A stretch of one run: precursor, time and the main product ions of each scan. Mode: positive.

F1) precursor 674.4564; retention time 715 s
674.461 / 100
672.519 / 47
671.493 / 50
610.463 / 24
541.351 / 22
477.323 / 18
452.331 / 19
422.278 / 21
421.256 / 37
391.277 / 35
375.198 / 24
340.213 / 18
338.172 / 19
335.224 / 43
327.182 / 31
326.163 / 39
325.164 / 35
294.176 / 21
294.134 / 43
293.167 / 34
289.079 / 19
284.142 / 32
269.094 / 21
264.275 / 17
251.087 / 48
250.987 / 20
235.085 / 17
210.079 / 30
208.133 / 24
206.124 / 19
205.087 / 19
190.121 / 18
182.082 / 28
172.114 / 19
166.115 / 21
133.100 / 25

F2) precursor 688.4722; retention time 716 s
688.477 / 43
686.459 / 17
632.425 / 5
631.417 / 29
610.453 / 5
609.437 / 4
579.315 / 13
577.357 / 4
576.348 / 5
574.344 / 4
520.301 / 8
519.292 / 24
516.328 / 5
498.320 / 4
497.309 / 9
459.269 / 4
438.296 / 3
437.288 / 3
404.199 / 5
381.227 / 4
347.144 / 4
326.167 / 4
325.163 / 15
308.148 / 5
269.103 / 20
252.095 / 15
251.091 / 100
234.147 / 4
234.083 / 4
233.080 / 27
223.097 / 7
205.086 / 37
187.075 / 13
177.092 / 5
161.097 / 6
159.078 / 4

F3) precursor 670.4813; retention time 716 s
670.481 / 10
668.634 / 10
611.472 / 10
610.467 / 20
609.421 / 9
540.362 / 8
512.358 / 10
497.319 / 17
480.320 / 11
456.300 / 16
437.287 / 8
385.183 / 10
382.223 / 18
381.225 / 17
340.209 / 15
326.165 / 12
325.165 / 100
294.131 / 22
293.174 / 10
284.146 / 16
270.100 / 10
269.104 / 52
252.095 / 24
251.090 / 97
234.086 / 12
233.083 / 24
228.089 / 18
223.099 / 25
210.077 / 13
208.136 / 9
206.091 / 10
205.085 / 35
187.073 / 9
177.091 / 13
162.101 / 8
161.056 / 8

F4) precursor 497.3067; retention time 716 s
495.567 / 52
495.384 / 16
494.565 / 64
494.243 / 20
479.497 / 18
353.271 / 66
298.344 / 17
263.072 / 27
227.124 / 100
188.118 / 27
181.108 / 26
165.092 / 37

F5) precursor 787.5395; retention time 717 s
787.546 / 100
785.545 / 10
784.604 / 8
728.519 / 9
727.533 / 25
726.488 / 7
706.529 / 8
705.541 / 7
676.416 / 8
675.414 / 14
603.391 / 7
552.228 / 8
545.350 / 8
481.241 / 8
435.283 / 9
380.227 / 8
379.217 / 13
376.226 / 8
351.223 / 7
346.164 / 9
340.175 / 9
338.158 / 6
324.166 / 10
321.304 / 8
306.139 / 7
277.152 / 11
273.158 / 8
247.096 / 7
242.146 / 8
216.113 / 8
193.134 / 8
184.077 / 11
157.107 / 8
122.094 / 20
118.120 / 16
95.083 / 8

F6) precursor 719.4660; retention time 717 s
719.471 / 100
717.589 / 8
717.530 / 10
716.528 / 14
715.539 / 7
715.502 / 4
663.392 / 3
646.392 / 4
609.369 / 4
608.358 / 9
607.346 / 18
592.383 / 4
589.329 / 6
563.348 / 3
495.224 / 5
477.207 / 6
438.284 / 4
437.323 / 5
437.203 / 3
435.198 / 5
374.278 / 4
331.195 / 4
317.111 / 3
282.106 / 5
267.081 / 4
249.085 / 5
184.103 / 4
147.123 / 5
111.078 / 6
66.030 / 6

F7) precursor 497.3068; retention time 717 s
495.565 / 39
494.571 / 100
494.419 / 19
478.482 / 17
427.335 / 16
408.794 / 24
353.268 / 43
308.822 / 23
241.100 / 19
227.125 / 72
223.206 / 15
215.141 / 20
205.081 / 30
179.104 / 19
167.033 / 34
165.094 / 18
155.087 / 24
121.065 / 24
105.070 / 40

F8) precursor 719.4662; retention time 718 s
719.470 / 100
717.555 / 5
717.491 / 5
716.555 / 6
716.466 / 4
716.367 / 3
715.488 / 4
662.466 / 4
645.402 / 5
609.353 / 5
608.340 / 10
607.349 / 24
606.319 / 6
590.336 / 8
589.342 / 7
550.380 / 3
550.347 / 4
549.341 / 11
497.248 / 5
495.207 / 8
494.217 / 4
478.216 / 4
477.206 / 3
439.160 / 6
437.217 / 5
392.093 / 3
325.161 / 4
269.099 / 4
267.085 / 4
249.068 / 7
225.137 / 5
221.138 / 5
206.132 / 5
190.128 / 6
174.148 / 5
131.085 / 5

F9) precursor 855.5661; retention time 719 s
855.567 / 100
853.575 / 27
852.607 / 16
852.565 / 14
801.554 / 17
800.526 / 28
798.502 / 15
792.545 / 13
791.582 / 18
740.490 / 12
738.502 / 14
691.430 / 12
688.409 / 17
516.329 / 25
494.264 / 18
427.246 / 12
421.246 / 23
416.226 / 33
415.223 / 33
415.169 / 23
388.199 / 13
382.160 / 13
378.191 / 26
377.177 / 15
369.216 / 18
360.184 / 31
342.173 / 22
341.236 / 12
332.181 / 12
286.183 / 15
260.180 / 12
252.160 / 12
202.060 / 15
184.071 / 21
146.117 / 16
127.148 / 12

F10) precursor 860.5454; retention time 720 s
860.548 / 100
858.530 / 43
857.581 / 8
856.579 / 11
804.495 / 10
801.530 / 12
800.520 / 14
782.562 / 9
749.421 / 9
748.416 / 8
694.363 / 10
693.353 / 14
692.425 / 13
691.436 / 9
689.422 / 9
688.401 / 8
678.459 / 11
677.456 / 14
638.307 / 12
637.299 / 12
581.233 / 8
528.304 / 10
527.296 / 11
472.246 / 26
471.231 / 32
442.298 / 8
416.217 / 9
415.169 / 14
378.188 / 13
360.180 / 19
332.187 / 22
314.176 / 17
273.161 / 8
258.122 / 9
257.123 / 8
194.137 / 8

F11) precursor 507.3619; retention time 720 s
507.365 / 100
505.428 / 6
505.349 / 43
395.236 / 7
393.225 / 4
281.092 / 6
229.072 / 5
211.058 / 10

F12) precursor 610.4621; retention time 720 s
608.414 / 39
607.409 / 100
606.406 / 15
595.450 / 8
590.592 / 9
579.451 / 7
518.422 / 17
494.302 / 7
383.230 / 12
369.189 / 7
353.354 / 8
326.172 / 11
325.163 / 31
308.146 / 7
270.102 / 25
269.102 / 52
251.093 / 29
239.052 / 12
234.082 / 8
233.083 / 9
226.079 / 12
225.078 / 11
223.098 / 8
219.168 / 7
209.131 / 9
205.083 / 16
197.129 / 8
189.096 / 8
187.075 / 9
167.142 / 13
159.115 / 13
157.100 / 15
153.139 / 11
135.082 / 20
121.101 / 9
119.082 / 8

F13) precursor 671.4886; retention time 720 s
671.494 / 28
669.499 / 9
668.495 / 13
612.474 / 10
610.460 / 21
593.224 / 15
503.304 / 10
498.347 / 9
497.313 / 24
456.286 / 9
437.290 / 22
421.254 / 12
340.225 / 10
335.228 / 12
326.165 / 27
325.164 / 100
294.137 / 16
293.173 / 9
291.181 / 9
270.102 / 25
269.103 / 30
252.095 / 12
251.090 / 100
250.145 / 14
248.124 / 12
244.140 / 9
237.112 / 18
233.083 / 16
224.102 / 11
223.094 / 19
210.079 / 10
208.133 / 15
205.087 / 23
187.077 / 9
179.099 / 9
147.079 / 10

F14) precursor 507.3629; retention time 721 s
507.365 / 100
505.347 / 21
470.205 / 6
416.338 / 3
313.314 / 3
285.150 / 5
187.142 / 4
142.062 / 5

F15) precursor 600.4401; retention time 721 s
597.305 / 5
584.427 / 7
545.381 / 15
525.409 / 6
524.412 / 5
523.399 / 9
493.275 / 22
490.316 / 5
467.340 / 10
433.255 / 17
413.287 / 5
412.275 / 24
411.273 / 54
381.150 / 7
377.188 / 5
361.230 / 5
355.215 / 4
337.200 / 7
321.128 / 7
308.299 / 5
299.151 / 8
282.147 / 6
281.138 / 21
226.082 / 13
225.075 / 100
209.069 / 5
208.066 / 7
207.064 / 43
197.082 / 14
189.056 / 17
180.071 / 5
179.069 / 46
162.063 / 4
161.059 / 30
151.077 / 26
133.064 / 6

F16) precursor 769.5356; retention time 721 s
769.532 / 100
767.510 / 28
714.487 / 84
713.461 / 15
712.479 / 58
709.523 / 18
660.362 / 17
652.440 / 26
606.402 / 21
605.399 / 28
602.356 / 16
600.349 / 18
593.412 / 17
581.378 / 17
580.380 / 17
515.233 / 26
486.364 / 15
421.254 / 52
408.230 / 20
361.219 / 25
352.187 / 24
350.164 / 46
334.168 / 58
332.143 / 64
317.224 / 26
316.150 / 28
314.138 / 27
306.171 / 31
288.160 / 27
286.143 / 17
278.095 / 22
270.154 / 19
258.215 / 17
252.150 / 16
247.730 / 16
189.093 / 16

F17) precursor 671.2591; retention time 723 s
671.263 / 100
669.495 / 5
667.935 / 5
655.239 / 5
654.255 / 8
653.249 / 16
623.221 / 5
622.237 / 4
621.220 / 11
611.461 / 5
610.467 / 14
596.231 / 4
595.234 / 16
594.240 / 7
593.232 / 24
584.251 / 5
576.266 / 5
575.263 / 5
547.187 / 4
538.199 / 4
521.170 / 6
507.193 / 5
502.224 / 5
497.315 / 5
494.181 / 5
457.284 / 4
424.229 / 4
381.229 / 6
326.160 / 9
325.164 / 9
253.087 / 5
252.094 / 8
251.094 / 17
237.112 / 4
233.079 / 5
205.085 / 6

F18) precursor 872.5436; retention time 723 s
872.547 / 100
870.593 / 5
869.633 / 4
869.571 / 4
868.612 / 5
814.551 / 9
813.552 / 16
812.530 / 18
791.569 / 5
761.429 / 5
753.513 / 4
752.501 / 5
700.413 / 6
680.437 / 5
679.451 / 4
644.329 / 4
640.370 / 6
633.430 / 5
605.397 / 4
531.295 / 4
464.263 / 5
391.189 / 8
390.188 / 13
373.177 / 4
372.174 / 16
354.167 / 12
349.122 / 5
346.205 / 5
345.189 / 4
344.188 / 9
328.193 / 5
327.160 / 4
326.177 / 14
309.182 / 5
308.164 / 5
218.120 / 4

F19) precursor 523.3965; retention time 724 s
521.381 / 28
521.323 / 7
520.401 / 12
507.250 / 10
451.713 / 6
397.297 / 9
305.212 / 7
299.343 / 10
299.148 / 34
298.345 / 23
289.171 / 13
282.139 / 10
281.139 / 17
271.156 / 7
270.317 / 21
268.296 / 9
263.254 / 9
262.256 / 7
250.145 / 9
243.088 / 7
226.083 / 10
225.075 / 100
207.064 / 47
197.080 / 8
189.054 / 27
179.071 / 32
163.073 / 7
161.060 / 33
151.075 / 8
137.064 / 10
135.077 / 9
134.069 / 11
133.064 / 51
121.063 / 11
95.050 / 7
94.079 / 6

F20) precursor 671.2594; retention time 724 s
671.263 / 100
668.480 / 4
655.252 / 9
654.254 / 7
653.252 / 17
635.283 / 4
623.226 / 10
622.231 / 9
621.226 / 17
612.471 / 4
610.466 / 10
607.293 / 6
597.225 / 4
596.235 / 6
595.228 / 13
594.232 / 16
593.229 / 34
585.238 / 6
583.243 / 8
578.298 / 5
549.199 / 4
548.193 / 5
538.209 / 4
537.204 / 4
520.168 / 4
497.310 / 4
496.179 / 4
493.179 / 7
473.230 / 4
455.344 / 4
381.227 / 5
325.167 / 5
269.104 / 5
252.094 / 5
251.091 / 12
217.122 / 5

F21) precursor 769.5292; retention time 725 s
769.531 / 100
767.580 / 10
767.432 / 8
766.530 / 15
766.496 / 9
714.497 / 16
713.485 / 9
712.472 / 22
658.403 / 16
610.455 / 8
606.412 / 21
605.404 / 26
600.341 / 10
593.417 / 10
572.394 / 10
516.248 / 12
477.317 / 28
430.286 / 13
422.257 / 10
421.253 / 25
415.234 / 9
390.200 / 9
389.167 / 11
334.163 / 15
332.153 / 12
318.224 / 11
317.225 / 9
313.248 / 9
288.157 / 11
287.172 / 10
270.149 / 11
260.165 / 11
225.075 / 9
216.101 / 14
161.097 / 9
120.088 / 8

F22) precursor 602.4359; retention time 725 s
602.438 / 48
600.422 / 12
546.384 / 12
545.381 / 44
523.400 / 3
494.279 / 5
493.278 / 19
491.319 / 3
490.314 / 17
489.312 / 4
488.297 / 4
434.260 / 10
433.256 / 52
412.276 / 3
411.274 / 10
381.152 / 5
378.188 / 5
377.192 / 3
376.174 / 3
321.131 / 13
299.147 / 10
281.139 / 4
226.078 / 11
225.077 / 100
208.069 / 6
207.066 / 55
197.081 / 7
189.055 / 16
180.074 / 3
179.070 / 31
165.056 / 3
163.075 / 3
162.063 / 3
161.060 / 26
151.076 / 5
133.065 / 13

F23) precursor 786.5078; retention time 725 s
786.513 / 100
784.563 / 3
783.640 / 4
783.566 / 3
731.479 / 3
728.519 / 8
727.520 / 15
726.489 / 16
705.539 / 4
671.433 / 5
666.464 / 9
615.381 / 3
614.357 / 11
593.419 / 6
555.346 / 4
531.290 / 3
449.231 / 3
417.287 / 4
374.235 / 3
364.176 / 3
346.167 / 19
328.151 / 7
323.160 / 5
319.177 / 5
318.169 / 4
310.146 / 5
305.151 / 7
301.156 / 3
300.163 / 11
293.090 / 3
283.152 / 4
282.149 / 5
272.167 / 4
263.129 / 3
255.103 / 3
245.119 / 4

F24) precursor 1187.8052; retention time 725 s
608.415 / 3
607.408 / 12
606.404 / 48
605.403 / 100
603.440 / 4
602.434 / 6
600.419 / 2

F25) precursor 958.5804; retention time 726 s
958.585 / 100
956.602 / 7
955.682 / 9
954.595 / 9
900.609 / 16
899.586 / 16
898.559 / 13
877.619 / 14
840.562 / 13
839.549 / 16
786.425 / 12
779.535 / 11
666.384 / 8
605.379 / 6
546.264 / 7
533.379 / 9
501.194 / 8
476.216 / 8
458.214 / 6
435.207 / 10
417.209 / 8
416.231 / 7
416.201 / 16
399.205 / 7
380.183 / 8
370.203 / 15
353.191 / 8
352.185 / 16
340.151 / 6
332.175 / 8
325.167 / 9
308.155 / 8
299.065 / 8
278.182 / 7
247.207 / 10
199.102 / 6

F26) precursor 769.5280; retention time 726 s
769.533 / 100
766.562 / 13
765.539 / 10
712.479 / 22
706.540 / 10
705.528 / 10
695.513 / 11
662.399 / 8
658.455 / 8
658.395 / 13
657.406 / 18
652.458 / 8
605.396 / 11
602.369 / 8
600.346 / 8
597.378 / 12
580.390 / 10
533.247 / 13
516.328 / 9
486.354 / 8
477.316 / 15
422.259 / 17
421.257 / 35
389.208 / 10
352.160 / 9
350.152 / 8
344.191 / 8
343.199 / 12
334.163 / 13
332.148 / 13
316.162 / 11
314.135 / 14
305.155 / 15
286.153 / 10
277.149 / 8
235.101 / 11

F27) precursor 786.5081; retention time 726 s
786.512 / 100
783.543 / 2
728.508 / 4
727.503 / 11
726.489 / 17
705.533 / 4
674.385 / 5
666.473 / 6
615.373 / 3
614.365 / 11
593.408 / 2
555.355 / 2
554.343 / 4
442.215 / 2
421.241 / 2
390.190 / 2
374.232 / 2
365.180 / 3
364.172 / 8
347.167 / 6
346.166 / 28
329.160 / 3
328.154 / 10
319.171 / 5
318.168 / 10
317.177 / 2
301.160 / 2
300.159 / 13
291.153 / 3
283.150 / 2
282.148 / 5
273.148 / 3
272.162 / 6
256.168 / 2
255.140 / 2
254.154 / 4

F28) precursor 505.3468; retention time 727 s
505.348 / 100
503.387 / 32
503.316 / 7
503.289 / 5
502.444 / 8
502.389 / 26
489.405 / 4
488.447 / 4
485.370 / 7
394.229 / 8
393.264 / 5
393.221 / 18
391.274 / 5
390.261 / 16
373.266 / 7
372.255 / 6
358.220 / 5
337.163 / 5
319.182 / 7
284.328 / 5
281.093 / 11
279.137 / 9
279.101 / 5
278.138 / 13
261.127 / 8
260.126 / 13
227.127 / 9
208.095 / 5
192.179 / 6
147.121 / 5
133.106 / 4
131.954 / 5

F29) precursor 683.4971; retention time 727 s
683.498 / 100
681.470 / 8
681.424 / 8
681.347 / 11
643.372 / 8
632.424 / 9
628.454 / 38
626.434 / 12
610.444 / 11
609.433 / 12
576.356 / 14
574.332 / 8
550.415 / 9
528.226 / 11
526.236 / 10
520.366 / 30
519.365 / 87
516.329 / 14
514.316 / 19
494.345 / 19
460.269 / 8
407.238 / 11
402.190 / 11
344.175 / 10
308.148 / 28
306.126 / 10
290.138 / 28
288.120 / 13
280.156 / 10
244.138 / 11
234.150 / 15
225.073 / 14
216.138 / 20
216.099 / 11
205.095 / 10
177.090 / 13

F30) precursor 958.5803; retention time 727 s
958.582 / 100
956.603 / 10
955.604 / 9
955.505 / 8
943.588 / 8
901.576 / 14
900.590 / 9
899.586 / 11
898.569 / 13
838.551 / 12
784.556 / 7
705.471 / 8
653.253 / 8
648.231 / 7
636.251 / 9
611.248 / 8
535.312 / 7
478.278 / 8
476.232 / 11
458.226 / 10
454.252 / 12
416.206 / 12
399.197 / 19
398.190 / 19
393.207 / 7
388.165 / 7
381.124 / 6
375.186 / 9
372.199 / 6
371.190 / 12
352.185 / 7
334.189 / 10
308.224 / 7
263.069 / 7
146.118 / 9
102.094 / 8

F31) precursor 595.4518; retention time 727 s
595.452 / 100
593.313 / 21
592.530 / 5
592.421 / 8
592.379 / 5
574.443 / 6
565.277 / 10
564.268 / 12
523.408 / 5
488.299 / 19
449.304 / 5
448.302 / 5
422.249 / 5
421.231 / 5
411.273 / 14
376.178 / 6
339.194 / 8
338.197 / 29
336.173 / 5
313.198 / 9
308.292 / 6
282.136 / 16
280.120 / 6
265.124 / 6
264.121 / 32
262.105 / 8
236.125 / 7
234.120 / 6
225.075 / 13
220.094 / 5
195.124 / 5
192.138 / 5
190.122 / 13
179.071 / 6
149.187 / 5
139.105 / 5

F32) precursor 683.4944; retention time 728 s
683.493 / 100
680.387 / 6
668.560 / 7
642.368 / 8
628.458 / 14
626.435 / 17
576.350 / 11
574.331 / 8
572.418 / 6
571.378 / 10
520.366 / 25
519.364 / 64
516.325 / 17
514.313 / 10
495.356 / 6
494.360 / 10
458.254 / 7
424.228 / 6
407.242 / 7
402.183 / 7
353.217 / 6
339.193 / 7
335.218 / 16
309.153 / 13
308.152 / 11
306.132 / 10
302.208 / 13
288.120 / 6
280.153 / 11
260.120 / 6
244.135 / 7
216.137 / 9
216.102 / 7
190.133 / 10
131.085 / 8
109.104 / 6

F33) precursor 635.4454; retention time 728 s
635.448 / 100
633.432 / 56
632.516 / 4
632.462 / 7
631.527 / 4
618.593 / 4
524.334 / 5
523.327 / 17
522.308 / 8
521.310 / 14
486.921 / 5
486.767 / 5
430.768 / 5
428.348 / 5
414.373 / 3
411.194 / 5
409.179 / 7
391.177 / 4
379.368 / 5
377.192 / 5
376.226 / 3
369.310 / 4
339.156 / 6
336.333 / 7
311.287 / 5
205.122 / 5
163.111 / 5
146.118 / 6
131.085 / 5
115.096 / 5

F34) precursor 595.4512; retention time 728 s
595.452 / 100
593.407 / 9
593.314 / 52
592.381 / 6
581.458 / 6
565.271 / 12
564.274 / 10
536.417 / 7
523.396 / 11
504.253 / 6
488.296 / 11
477.230 / 6
448.301 / 6
422.244 / 7
420.240 / 7
411.269 / 9
407.217 / 7
339.202 / 13
338.200 / 21
337.317 / 7
336.183 / 10
313.198 / 8
297.090 / 8
282.137 / 16
264.122 / 29
262.106 / 9
248.051 / 6
236.127 / 17
223.055 / 7
220.099 / 7
218.118 / 6
207.064 / 8
192.138 / 13
190.120 / 9
163.112 / 8
133.064 / 7

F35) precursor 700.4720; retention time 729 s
700.476 / 100
697.345 / 3
642.452 / 3
641.455 / 12
640.455 / 21
595.274 / 3
589.353 / 4
588.352 / 14
585.399 / 3
584.400 / 3
530.338 / 4
529.331 / 5
528.330 / 18
476.219 / 4
420.235 / 3
417.213 / 3
416.204 / 12
321.153 / 9
320.150 / 40
318.174 / 3
317.169 / 3
302.139 / 15
292.154 / 6
284.129 / 4
275.150 / 7
274.144 / 12
267.085 / 3
261.109 / 5
256.134 / 11
254.152 / 2
247.135 / 3
246.148 / 6
236.090 / 3
229.123 / 3
228.141 / 5
165.054 / 4

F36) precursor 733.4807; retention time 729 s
733.487 / 100
731.542 / 15
730.524 / 22
729.385 / 4
713.524 / 5
674.473 / 14
673.466 / 17
645.496 / 5
623.398 / 5
621.363 / 12
618.406 / 13
604.465 / 10
603.352 / 5
598.493 / 6
562.349 / 12
561.339 / 31
504.423 / 5
491.231 / 6
450.215 / 6
449.224 / 17
431.210 / 4
392.281 / 6
379.094 / 4
349.203 / 4
337.095 / 6
336.225 / 4
297.103 / 10
288.171 / 5
279.087 / 14
271.075 / 9
266.147 / 5
259.104 / 7
254.093 / 5
233.082 / 5
181.053 / 7
166.130 / 6

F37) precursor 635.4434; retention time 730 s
635.446 / 100
633.435 / 98
632.449 / 11
631.480 / 7
524.339 / 5
523.366 / 7
523.328 / 17
522.312 / 13
521.311 / 11
506.325 / 4
411.197 / 5
409.185 / 10
390.189 / 7
386.387 / 7
379.358 / 7
378.197 / 7
376.233 / 10
358.167 / 5
351.303 / 5
311.312 / 5
237.218 / 5
171.174 / 7

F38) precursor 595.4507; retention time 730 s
595.456 / 100
593.386 / 28
593.312 / 17
592.484 / 7
592.380 / 23
576.529 / 7
565.271 / 8
564.268 / 7
488.302 / 8
477.223 / 7
463.256 / 12
406.186 / 11
394.261 / 7
376.174 / 6
360.182 / 8
350.128 / 7
345.178 / 7
339.190 / 10
338.194 / 27
313.197 / 16
298.079 / 7
282.132 / 19
264.126 / 28
255.155 / 8
248.055 / 7
225.070 / 7
225.038 / 8
218.116 / 11
216.101 / 6
192.136 / 8
190.119 / 11
174.007 / 11
165.132 / 7
162.122 / 7
150.090 / 9
119.086 / 8

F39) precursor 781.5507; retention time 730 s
781.551 / 15
779.560 / 12
779.491 / 9
778.581 / 9
778.480 / 7
727.500 / 18
726.492 / 82
674.384 / 18
670.437 / 11
666.468 / 23
614.366 / 44
592.375 / 18
554.344 / 14
532.358 / 11
502.237 / 9
445.262 / 7
442.228 / 8
420.235 / 20
402.234 / 9
365.178 / 12
364.174 / 30
347.166 / 7
346.165 / 100
328.157 / 40
318.172 / 65
310.144 / 12
301.156 / 8
300.161 / 60
283.150 / 7
282.149 / 18
273.144 / 10
272.166 / 19
257.168 / 7
255.137 / 9
254.152 / 25
184.071 / 13

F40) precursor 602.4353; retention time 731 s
602.438 / 100
600.425 / 12
599.505 / 2
599.407 / 2
547.372 / 1
546.382 / 2
545.382 / 6
494.283 / 1
493.277 / 6
491.317 / 7
490.311 / 19
488.303 / 4
474.323 / 2
433.259 / 7
432.314 / 2
416.243 / 2
411.274 / 2
381.149 / 3
379.183 / 3
378.189 / 5
376.248 / 2
376.172 / 3
360.177 / 2
321.133 / 2
299.147 / 2
281.137 / 2
269.101 / 2
243.084 / 2
226.080 / 3
225.076 / 11
207.064 / 6
180.074 / 2
179.071 / 4
161.063 / 2
135.078 / 1
133.066 / 2

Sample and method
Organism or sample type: Cyanobacteria
Mass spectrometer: maXis
Preparation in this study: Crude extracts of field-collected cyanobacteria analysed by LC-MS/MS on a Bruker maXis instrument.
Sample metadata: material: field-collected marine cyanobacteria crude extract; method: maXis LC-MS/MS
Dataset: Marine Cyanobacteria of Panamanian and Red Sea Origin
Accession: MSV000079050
